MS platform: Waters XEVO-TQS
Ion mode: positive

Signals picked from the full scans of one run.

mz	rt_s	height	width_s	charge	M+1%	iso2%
230.494	594	1.1e7	443	-	-	-
231.199	610	1.6e7	471	-	-	-
231.263	771	1.2e7	433	-	-	-
230.686	781	1.7e7	440	-	-	-
230.814	809	1.9e7	475	-	-	-
231.070	812	1.9e7	427	-	-	-
230.942	812	1.9e7	465	-	-	-
231.007	866	1.9e7	475	-	-	-
230.750	876	1.9e7	487	-	-	-
230.622	882	1.6e7	475	-	-	-
190.811	914	1.5e7	28	-	-	-
191.067	914	1.4e7	22	-	-	-
190.747	914	1.4e7	35	-	-	-
191.195	914	1.4e7	32	-	-	-
167.001	914	1.4e7	32	-	-	-
190.875	914	1.3e7	38	-	-	-
166.937	914	1.3e7	32	-	-	-
227.934	914	1.3e7	13	-	-	-
227.998	914	1.1e7	13	-	-	-
190.683	914	9.8e6	47	-	-	-
190.619	914	9.8e6	38	-	-	-
166.617	914	8.7e6	35	-	-	-
227.742	914	8.5e6	16	-	-	-
149.016	917	2.8e7	28	-	-	-
149.080	917	2.8e7	28	-	-	-
148.952	917	2.6e7	28	-	-	-
148.888	917	2.5e7	28	-	-	-
148.760	917	2.4e7	28	-	-	-
148.696	917	2.4e7	28	-	-	-
148.824	917	2.4e7	28	-	-	-
148.632	917	2.2e7	28	-	-	-
149.208	917	2.1e7	28	-	-	-
149.144	917	2.0e7	25	-	-	-
148.568	917	1.8e7	28	-	-	-
148.504	917	1.5e7	22	-	-	-
190.939	917	1.4e7	35	-	-	-
191.003	917	1.4e7	38	-	-	-
149.272	917	1.3e7	22	-	-	-
167.065	917	1.3e7	32	-	-	-
191.131	917	1.2e7	47	-	-	-
